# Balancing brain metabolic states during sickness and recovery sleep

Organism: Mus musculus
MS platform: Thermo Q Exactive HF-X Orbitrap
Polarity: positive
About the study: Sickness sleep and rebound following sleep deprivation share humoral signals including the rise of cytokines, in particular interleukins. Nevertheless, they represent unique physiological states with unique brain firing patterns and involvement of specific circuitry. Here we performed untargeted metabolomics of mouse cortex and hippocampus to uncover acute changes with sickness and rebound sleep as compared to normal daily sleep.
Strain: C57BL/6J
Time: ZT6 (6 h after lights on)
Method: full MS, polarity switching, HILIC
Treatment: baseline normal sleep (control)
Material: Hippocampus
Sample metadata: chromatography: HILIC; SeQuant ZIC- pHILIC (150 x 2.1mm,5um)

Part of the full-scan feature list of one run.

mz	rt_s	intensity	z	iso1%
254.0186	564	6.3e5	-	-
181.1083	564	5.6e5	-	-
114.0606	564	5.0e5	-	-
398.0138	564	4.7e5	-	-
171.1127	565	4.2e6	-	-
168.0437	565	1.3e6	-	-
228.1107	565	7.2e5	-	-
79.0430	565	7.0e5	-	-
195.0028	565	6.2e5	-	-
252.1076	565	5.9e5	-	-
212.0878	565	5.4e5	-	-
383.2171	565	4.0e5	-	-
227.0859	565	3.7e5	-	-
284.2945	565	2.5e5	-	-
110.0712	566	5.3e6	-	-
488.3940	566	6.4e5	-	-
327.2525	566	5.8e5	-	-
559.0941	566	4.9e5	-	-
310.0084	566	4.1e5	-	-
148.0968	566	3.1e5	-	-
166.1437	566	3.0e5	-	-
194.0844	567	5.3e6	-	-
122.0811	567	3.0e6	-	-
365.1049	567	2.6e5	-	-
118.0791	568	3.2e6	-	-
159.0763	568	2.8e6	-	-
384.1145	568	2.7e6	-	-
102.1277	568	1.3e6	-	-
335.0634	568	7.6e5	-	-
325.1060	568	5.1e5	-	-
306.0581	568	4.4e5	-	-
198.9531	568	3.9e5	-	-
252.0726	568	3.1e5	-	-
153.0910	568	2.8e5	-	-
184.0694	570	1.3e6	-	-
164.0917	570	1.1e6	-	-
458.0800	570	8.9e5	1	17
164.0846	570	8.5e5	-	-
234.0769	570	6.1e5	-	-
271.1033	570	4.6e5	-	-
